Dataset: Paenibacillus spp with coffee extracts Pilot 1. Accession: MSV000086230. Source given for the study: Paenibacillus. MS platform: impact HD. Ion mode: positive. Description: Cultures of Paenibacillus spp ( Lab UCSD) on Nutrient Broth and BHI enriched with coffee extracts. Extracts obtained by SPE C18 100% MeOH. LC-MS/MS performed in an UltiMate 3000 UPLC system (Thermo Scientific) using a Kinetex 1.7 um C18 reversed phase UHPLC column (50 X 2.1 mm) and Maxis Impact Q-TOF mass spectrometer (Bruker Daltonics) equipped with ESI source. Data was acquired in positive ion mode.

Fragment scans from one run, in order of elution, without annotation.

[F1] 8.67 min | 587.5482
104.9565 ... 6
172.9518 ... 4
176.0411 ... 3
186.9691 ... 9
268.9798 ... 3
519.2557 ... 16
520.2558 ... 7
585.4622 ... 3
585.5354 ... 16
587.5485 ... 100

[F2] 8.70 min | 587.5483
104.9552 ... 7
166.9806 ... 3
172.9549 ... 4
176.0406 ... 4
186.9707 ... 4
196.9696 ... 5
519.2593 ... 21
520.2633 ... 8
585.5313 ... 17
587.5484 ... 100

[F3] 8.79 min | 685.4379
685.4377 ... 100

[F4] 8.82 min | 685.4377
685.4373 ... 100

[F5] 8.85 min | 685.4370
685.4371 ... 100

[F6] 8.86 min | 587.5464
104.9541 ... 4
132.9557 ... 2
176.0384 ... 3
186.9725 ... 4
196.9690 ... 3
332.9135 ... 2
519.2581 ... 20
520.2609 ... 4
585.5312 ... 18
587.5481 ... 100

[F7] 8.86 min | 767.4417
101.0335 ... 2
102.0900 ... 18
104.9578 ... 4
176.0388 ... 4
186.9708 ... 3
196.9682 ... 3
685.4380 ... 100
686.4418 ... 52
687.4418 ... 7
765.4252 ... 5

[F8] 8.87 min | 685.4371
685.4366 ... 100

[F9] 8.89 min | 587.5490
104.9554 ... 8
172.9526 ... 3
176.0374 ... 4
186.9676 ... 5
196.9679 ... 5
519.2561 ... 13
520.2584 ... 8
585.5306 ... 14
587.5469 ... 100

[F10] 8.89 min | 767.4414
102.0896 ... 12
104.9538 ... 5
176.0376 ... 4
186.9688 ... 6
268.9840 ... 3
474.3119 ... 3
615.5826 ... 3
685.4359 ... 100
686.4390 ... 43
687.4404 ... 14

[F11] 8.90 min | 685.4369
685.4370 ... 100

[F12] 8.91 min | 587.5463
175.0063 ... 5
176.0419 ... 5
186.9721 ... 4
196.9685 ... 3
235.9667 ... 3
519.2609 ... 23
520.2506 ... 5
585.3285 ... 3
585.5327 ... 13
587.5471 ... 100

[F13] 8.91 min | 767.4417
102.0897 ... 16
103.0919 ... 4
104.9544 ... 6
186.9702 ... 5
254.9615 ... 4
519.2634 ... 6
685.4387 ... 100
686.4407 ... 54
687.4482 ... 8
765.4127 ... 4

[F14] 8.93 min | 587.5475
64.9314 ... 3
104.9537 ... 4
176.0410 ... 3
186.9694 ... 6
519.2610 ... 15
520.2660 ... 4
566.9042 ... 2
584.5172 ... 2
585.5321 ... 12
587.5462 ... 100

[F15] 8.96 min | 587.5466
104.9553 ... 5
172.9530 ... 3
176.0367 ... 4
176.9845 ... 3
186.9734 ... 3
318.9067 ... 2
519.2572 ... 15
520.2593 ... 5
585.5367 ... 6
587.5476 ... 100

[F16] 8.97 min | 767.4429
102.0904 ... 15
104.9553 ... 3
176.0386 ... 3
186.1019 ... 2
186.9699 ... 5
196.9731 ... 4
685.4377 ... 100
686.4408 ... 55
687.4493 ... 12
765.4147 ... 5

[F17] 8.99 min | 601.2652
104.9555 ... 14
172.9891 ... 3
186.9711 ... 9
196.9743 ... 5
209.9205 ... 6
268.9803 ... 4
437.1948 ... 5
519.2571 ... 100
520.2609 ... 32
521.2640 ... 7

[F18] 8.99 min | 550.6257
90.9356 ... 3
104.9554 ... 5
162.0216 ... 3
166.9827 ... 3
295.0659 ... 3
298.3317 ... 4
550.6259 ... 100

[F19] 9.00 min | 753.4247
88.0715 ... 13
104.9564 ... 7
176.0395 ... 5
186.9691 ... 14
228.9574 ... 6
268.9798 ... 8
519.2632 ... 5
685.4381 ... 100
686.4390 ... 44
687.4476 ... 14

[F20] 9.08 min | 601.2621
104.9563 ... 8
172.9469 ... 3
176.0395 ... 3
186.9710 ... 10
196.9684 ... 5
519.2581 ... 100
520.2623 ... 24
521.2633 ... 10
531.2481 ... 3
599.4899 ... 3

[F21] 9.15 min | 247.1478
104.9562 ... 4
107.0240 ... 11
124.0538 ... 100
125.0558 ... 10
148.0566 ... 29
149.0632 ... 3
165.0856 ... 17
166.9781 ... 3

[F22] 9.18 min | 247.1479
65.9876 ... 3
83.0199 ... 5
107.0243 ... 14
124.0528 ... 100
125.0538 ... 3
148.0566 ... 31
149.0603 ... 3
165.0848 ... 11
184.8597 ... 3
189.0857 ... 3

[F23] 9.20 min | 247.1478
65.9900 ... 3
83.0182 ... 2
107.0233 ... 11
124.0530 ... 100
125.0553 ... 6
148.0558 ... 24
149.0556 ... 2
165.0860 ... 10
166.9786 ... 2
206.1164 ... 2

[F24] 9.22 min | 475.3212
104.9545 ... 4
128.9209 ... 2
172.9518 ... 2
184.8639 ... 13
185.8672 ... 2
186.9709 ... 2
251.0268 ... 3
266.8713 ... 2
302.8463 ... 2
475.3203 ... 100

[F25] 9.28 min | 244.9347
80.9061 ... 28
82.9031 ... 5
83.0195 ... 5
104.9541 ... 8
107.0232 ... 11
124.0530 ... 100
148.0563 ... 21
149.0591 ... 3
165.0856 ... 6
184.8612 ... 6

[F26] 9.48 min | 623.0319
228.9625 ... 16
331.9427 ... 14
393.9621 ... 26
415.9649 ... 16
455.9807 ... 18
475.9886 ... 21
477.9835 ... 42
540.0036 ... 95
558.0148 ... 33
623.0312 ... 100

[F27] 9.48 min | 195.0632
72.8932 ... 27
110.0351 ... 29
123.0091 ... 14
132.9260 ... 64
138.0348 ... 100
139.0371 ... 17
142.9218 ... 17
149.9416 ... 13
150.9388 ... 75
195.0632 ... 22

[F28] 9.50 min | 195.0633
70.9139 ... 18
72.8936 ... 39
90.9082 ... 19
110.0352 ... 19
132.9261 ... 100
138.0352 ... 53
142.9235 ... 18
149.9417 ... 16
150.9390 ... 99
195.0627 ... 18

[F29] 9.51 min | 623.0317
331.9411 ... 12
393.9615 ... 21
413.9699 ... 14
415.9650 ... 15
455.9808 ... 20
475.9890 ... 23
477.9846 ... 35
540.0037 ... 88
558.0140 ... 32
623.0320 ... 100

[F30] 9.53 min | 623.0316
331.9418 ... 13
393.9619 ... 26
413.9695 ... 16
415.9642 ... 15
455.9820 ... 20
475.9881 ... 24
477.9840 ... 39
540.0042 ... 100
558.0147 ... 34
623.0312 ... 99
